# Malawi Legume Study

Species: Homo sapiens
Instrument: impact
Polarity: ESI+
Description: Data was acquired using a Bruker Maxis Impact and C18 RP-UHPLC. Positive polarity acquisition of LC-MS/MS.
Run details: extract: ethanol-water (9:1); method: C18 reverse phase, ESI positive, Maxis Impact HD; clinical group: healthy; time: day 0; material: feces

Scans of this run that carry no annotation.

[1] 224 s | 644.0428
m/z=299.1330; rel_int=0.666
m/z=323.1396; rel_int=0.690
m/z=416.0891; rel_int=0.714
m/z=478.0282; rel_int=0.762
m/z=497.0288; rel_int=1.000
m/z=502.2431; rel_int=0.714
m/z=524.0595; rel_int=0.714
m/z=534.9400; rel_int=0.666
m/z=562.9732; rel_int=0.857
m/z=586.0156; rel_int=0.714
m/z=592.5357; rel_int=0.905
m/z=634.7451; rel_int=0.762
m/z=641.0122; rel_int=0.690
m/z=641.2708; rel_int=0.834

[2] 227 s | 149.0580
m/z=96.0514; rel_int=0.073
m/z=105.0311; rel_int=0.270
m/z=108.9871; rel_int=0.081
m/z=110.0098; rel_int=0.068
m/z=118.0087; rel_int=0.062
m/z=122.0175; rel_int=0.049
m/z=127.0323; rel_int=0.076
m/z=130.0223; rel_int=0.103
m/z=132.0051; rel_int=0.127
m/z=146.0455; rel_int=0.059
m/z=149.0599; rel_int=1.000

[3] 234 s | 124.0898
m/z=84.9542; rel_int=0.057
m/z=99.9462; rel_int=0.055
m/z=117.9552; rel_int=0.070
m/z=124.0868; rel_int=1.000

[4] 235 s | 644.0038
m/z=156.0378; rel_int=0.708
m/z=232.1019; rel_int=0.683
m/z=279.1315; rel_int=0.659
m/z=321.1445; rel_int=0.610
m/z=333.9770; rel_int=0.780
m/z=341.9927; rel_int=0.659
m/z=377.9819; rel_int=0.585
m/z=454.0608; rel_int=0.610
m/z=457.1945; rel_int=0.561
m/z=505.9321; rel_int=0.659
m/z=515.5323; rel_int=0.659
m/z=598.0143; rel_int=0.780
m/z=609.3817; rel_int=0.903
m/z=641.0067; rel_int=1.000

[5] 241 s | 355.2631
m/z=103.0527; rel_int=0.073
m/z=145.0999; rel_int=0.146
m/z=147.1214; rel_int=0.148
m/z=173.1329; rel_int=0.083
m/z=205.1300; rel_int=0.085
m/z=215.1772; rel_int=0.119
m/z=228.9483; rel_int=0.078
m/z=234.1636; rel_int=0.080
m/z=239.1816; rel_int=0.085
m/z=257.1087; rel_int=0.085
m/z=293.2104; rel_int=0.075
m/z=296.7807; rel_int=0.095
m/z=353.2332; rel_int=0.097
m/z=355.2682; rel_int=1.000

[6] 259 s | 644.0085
m/z=269.1142; rel_int=0.132
m/z=296.2646; rel_int=0.112
m/z=299.8181; rel_int=0.145
m/z=334.0307; rel_int=0.132
m/z=354.0081; rel_int=0.112
m/z=423.0479; rel_int=0.105
m/z=448.3145; rel_int=0.139
m/z=460.1602; rel_int=0.108
m/z=505.0139; rel_int=0.118
m/z=527.2530; rel_int=0.142
m/z=537.5849; rel_int=0.142
m/z=567.1968; rel_int=0.095
m/z=640.9984; rel_int=0.145
m/z=644.0129; rel_int=1.000

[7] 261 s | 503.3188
m/z=166.0856; rel_int=0.162
m/z=202.9633; rel_int=0.100
m/z=205.0237; rel_int=0.115
m/z=243.2059; rel_int=0.100
m/z=261.0031; rel_int=0.128
m/z=277.0032; rel_int=0.115
m/z=303.1840; rel_int=0.090
m/z=313.9584; rel_int=0.112
m/z=333.8999; rel_int=0.093
m/z=366.4197; rel_int=0.100
m/z=381.4687; rel_int=0.106
m/z=389.1540; rel_int=0.093
m/z=411.4474; rel_int=0.118
m/z=503.3218; rel_int=1.000

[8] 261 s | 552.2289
m/z=395.2220; rel_int=0.332
m/z=413.2361; rel_int=0.335
m/z=414.2387; rel_int=0.172
m/z=431.2458; rel_int=0.294
m/z=449.2563; rel_int=0.211
m/z=493.2000; rel_int=0.285
m/z=495.1915; rel_int=0.101
m/z=511.2052; rel_int=0.401
m/z=512.1779; rel_int=0.122
m/z=513.2077; rel_int=0.107
m/z=516.0192; rel_int=0.107
m/z=529.2146; rel_int=1.000
m/z=530.2179; rel_int=0.484
m/z=531.2168; rel_int=0.110

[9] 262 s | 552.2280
m/z=120.0764; rel_int=0.093
m/z=224.0882; rel_int=0.098
m/z=319.1566; rel_int=0.095
m/z=395.2297; rel_int=0.248
m/z=396.2253; rel_int=0.114
m/z=413.2354; rel_int=0.624
m/z=414.2467; rel_int=0.104
m/z=431.2429; rel_int=0.311
m/z=493.1902; rel_int=0.183
m/z=511.2026; rel_int=0.174
m/z=511.2596; rel_int=0.095
m/z=519.3271; rel_int=0.093
m/z=529.2169; rel_int=1.000
m/z=530.2020; rel_int=0.281

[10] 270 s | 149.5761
m/z=89.0796; rel_int=0.222
m/z=97.0283; rel_int=0.146
m/z=105.0332; rel_int=1.000
m/z=117.0550; rel_int=0.257
m/z=121.0024; rel_int=0.236
m/z=128.0203; rel_int=0.201
m/z=132.1062; rel_int=0.278
m/z=138.0679; rel_int=0.167
m/z=140.9953; rel_int=0.139

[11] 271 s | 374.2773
m/z=133.1014; rel_int=0.055
m/z=145.0994; rel_int=0.063
m/z=159.1164; rel_int=0.082
m/z=185.1325; rel_int=0.056
m/z=199.1476; rel_int=0.073
m/z=213.1634; rel_int=0.058
m/z=227.1781; rel_int=0.046
m/z=239.1803; rel_int=0.109
m/z=245.1547; rel_int=0.092
m/z=254.2027; rel_int=0.068
m/z=337.2527; rel_int=0.049
m/z=355.2639; rel_int=1.000
m/z=356.2663; rel_int=0.321
m/z=374.2753; rel_int=0.098

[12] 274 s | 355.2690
m/z=131.0850; rel_int=0.037
m/z=157.1066; rel_int=0.040
m/z=187.1492; rel_int=0.061
m/z=199.1465; rel_int=0.054
m/z=211.1534; rel_int=0.044
m/z=215.1821; rel_int=0.062
m/z=225.1512; rel_int=0.040
m/z=241.1995; rel_int=0.046
m/z=247.1712; rel_int=0.101
m/z=255.2126; rel_int=0.037
m/z=259.1726; rel_int=0.044
m/z=261.1859; rel_int=0.099
m/z=337.2463; rel_int=0.041
m/z=355.2641; rel_int=1.000

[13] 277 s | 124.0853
m/z=81.0686; rel_int=0.059
m/z=83.9494; rel_int=0.038
m/z=124.0865; rel_int=1.000

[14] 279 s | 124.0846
m/z=94.0644; rel_int=0.042
m/z=107.0646; rel_int=0.050
m/z=122.0693; rel_int=0.050
m/z=124.0865; rel_int=1.000

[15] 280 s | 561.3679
m/z=102.0583; rel_int=0.096
m/z=143.0851; rel_int=0.077
m/z=144.0704; rel_int=0.130
m/z=159.0090; rel_int=0.071
m/z=172.1155; rel_int=0.084
m/z=175.1397; rel_int=0.071
m/z=385.2821; rel_int=0.111
m/z=391.9368; rel_int=0.074
m/z=400.0211; rel_int=0.077
m/z=458.2341; rel_int=0.074
m/z=496.7227; rel_int=0.081
m/z=541.4066; rel_int=0.090
m/z=559.3884; rel_int=0.087
m/z=561.3638; rel_int=1.000

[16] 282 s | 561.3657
m/z=131.0847; rel_int=0.647
m/z=149.0425; rel_int=0.490
m/z=149.0575; rel_int=0.471
m/z=273.2369; rel_int=0.628
m/z=311.9201; rel_int=0.471
m/z=367.3295; rel_int=1.000
m/z=407.0681; rel_int=0.510
m/z=423.8865; rel_int=0.647
m/z=430.0684; rel_int=0.490
m/z=500.9620; rel_int=0.647
m/z=507.1510; rel_int=0.510
m/z=509.6952; rel_int=0.569
m/z=516.0240; rel_int=0.549
m/z=520.2299; rel_int=0.647

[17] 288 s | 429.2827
m/z=182.0830; rel_int=0.093
m/z=189.1690; rel_int=0.083
m/z=194.9012; rel_int=0.104
m/z=211.0948; rel_int=0.156
m/z=232.9163; rel_int=0.093
m/z=293.1270; rel_int=0.118
m/z=323.0748; rel_int=0.097
m/z=323.8670; rel_int=0.097
m/z=335.6523; rel_int=0.104
m/z=373.0994; rel_int=0.111
m/z=386.0331; rel_int=0.125
m/z=387.2487; rel_int=0.128
m/z=395.4481; rel_int=0.138
m/z=429.2847; rel_int=1.000

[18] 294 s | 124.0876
m/z=104.0070; rel_int=0.038
m/z=106.0648; rel_int=0.037
m/z=124.0875; rel_int=1.000

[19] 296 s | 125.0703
m/z=84.9589; rel_int=0.779
m/z=102.9688; rel_int=1.000
m/z=106.0264; rel_int=0.279

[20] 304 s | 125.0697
m/z=84.0582; rel_int=0.337
m/z=84.9602; rel_int=1.000
m/z=85.0413; rel_int=0.267
m/z=100.9908; rel_int=0.314
m/z=102.9678; rel_int=0.512
m/z=111.9975; rel_int=0.419
m/z=116.9683; rel_int=0.477
m/z=120.9797; rel_int=0.198
m/z=125.0683; rel_int=0.558

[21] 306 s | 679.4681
m/z=135.0828; rel_int=0.054
m/z=142.0370; rel_int=0.068
m/z=158.9815; rel_int=0.058
m/z=233.0129; rel_int=0.050
m/z=296.0163; rel_int=0.072
m/z=337.1039; rel_int=0.092
m/z=365.1350; rel_int=0.149
m/z=511.1032; rel_int=0.048
m/z=530.7511; rel_int=0.052
m/z=552.9182; rel_int=0.050
m/z=597.5637; rel_int=0.054
m/z=637.6489; rel_int=0.050
m/z=641.0316; rel_int=0.074
m/z=679.4598; rel_int=1.000

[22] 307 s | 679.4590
m/z=253.9080; rel_int=0.014
m/z=309.2075; rel_int=0.012
m/z=319.0007; rel_int=0.014
m/z=331.9741; rel_int=0.018
m/z=375.1038; rel_int=0.014
m/z=446.9809; rel_int=0.013
m/z=574.3033; rel_int=0.020
m/z=583.3651; rel_int=0.014
m/z=591.8258; rel_int=0.012
m/z=606.9540; rel_int=0.014
m/z=620.7739; rel_int=0.013
m/z=672.9846; rel_int=0.013
m/z=677.8267; rel_int=0.014
m/z=679.4591; rel_int=1.000

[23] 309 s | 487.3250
m/z=95.0807; rel_int=0.079
m/z=124.9947; rel_int=0.171
m/z=128.0620; rel_int=0.096
m/z=159.1112; rel_int=0.092
m/z=215.0152; rel_int=0.089
m/z=227.1069; rel_int=0.079
m/z=366.2720; rel_int=0.110
m/z=367.1208; rel_int=0.096
m/z=397.4799; rel_int=0.086
m/z=407.2321; rel_int=0.082
m/z=420.2591; rel_int=0.127
m/z=445.0215; rel_int=0.092
m/z=485.1787; rel_int=0.089
m/z=487.3241; rel_int=1.000

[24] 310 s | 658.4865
m/z=115.0756; rel_int=0.257
m/z=117.0917; rel_int=1.000
m/z=175.1328; rel_int=0.591
m/z=177.0542; rel_int=0.095
m/z=225.1028; rel_int=0.101
m/z=233.1789; rel_int=0.152
m/z=291.1189; rel_int=0.098
m/z=291.2147; rel_int=0.169
m/z=298.9700; rel_int=0.101
m/z=407.2791; rel_int=0.101
m/z=562.1393; rel_int=0.098
m/z=614.9802; rel_int=0.105
m/z=627.9636; rel_int=0.091
m/z=655.0967; rel_int=0.091

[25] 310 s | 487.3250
m/z=181.1088; rel_int=0.089
m/z=357.2833; rel_int=0.092
m/z=357.6871; rel_int=0.097
m/z=389.0463; rel_int=0.071
m/z=411.2174; rel_int=0.117
m/z=413.2448; rel_int=0.074
m/z=429.2114; rel_int=0.089
m/z=438.2558; rel_int=0.074
m/z=447.2237; rel_int=0.130
m/z=449.2300; rel_int=0.125
m/z=455.2569; rel_int=0.074
m/z=465.2290; rel_int=0.084
m/z=485.0628; rel_int=0.081
m/z=487.3206; rel_int=1.000

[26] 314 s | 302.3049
m/z=105.0366; rel_int=0.129
m/z=162.0527; rel_int=0.054
m/z=163.1446; rel_int=0.067
m/z=175.9698; rel_int=0.065
m/z=194.9036; rel_int=0.062
m/z=207.0803; rel_int=0.059
m/z=212.8630; rel_int=0.065
m/z=227.0549; rel_int=0.078
m/z=248.9655; rel_int=0.065
m/z=265.9926; rel_int=0.081
m/z=267.1609; rel_int=0.073
m/z=289.9225; rel_int=0.062
m/z=300.2910; rel_int=0.076
m/z=302.3011; rel_int=1.000

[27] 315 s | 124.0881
m/z=84.0563; rel_int=0.058
m/z=124.0864; rel_int=1.000

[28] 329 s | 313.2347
m/z=86.0674; rel_int=0.048
m/z=149.0604; rel_int=0.685
m/z=156.0423; rel_int=0.052
m/z=168.0435; rel_int=0.133
m/z=174.9712; rel_int=0.056
m/z=179.9321; rel_int=0.048
m/z=185.0241; rel_int=0.056
m/z=216.0654; rel_int=0.054
m/z=220.0717; rel_int=0.054
m/z=297.2411; rel_int=0.072
m/z=299.0520; rel_int=0.064
m/z=311.1147; rel_int=0.062
m/z=311.1519; rel_int=0.068
m/z=313.2350; rel_int=1.000

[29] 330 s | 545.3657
m/z=160.0765; rel_int=0.091
m/z=163.1060; rel_int=0.077
m/z=175.1301; rel_int=0.091
m/z=184.0618; rel_int=0.101
m/z=236.1297; rel_int=0.094
m/z=261.1375; rel_int=0.094
m/z=299.2577; rel_int=0.094
m/z=329.1828; rel_int=0.128
m/z=441.8901; rel_int=0.081
m/z=500.0117; rel_int=0.077
m/z=503.3322; rel_int=0.097
m/z=519.2336; rel_int=0.087
m/z=543.3439; rel_int=0.077
m/z=545.3699; rel_int=1.000

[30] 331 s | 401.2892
m/z=151.1471; rel_int=0.066
m/z=206.9309; rel_int=0.082
m/z=207.9532; rel_int=0.100
m/z=216.1866; rel_int=0.064
m/z=227.9407; rel_int=0.059
m/z=235.1013; rel_int=0.066
m/z=268.2323; rel_int=0.073
m/z=294.1496; rel_int=0.084
m/z=345.2482; rel_int=0.071
m/z=382.0228; rel_int=0.068
m/z=383.7245; rel_int=0.062
m/z=384.3191; rel_int=0.137
m/z=399.3037; rel_int=0.110
m/z=401.2912; rel_int=1.000
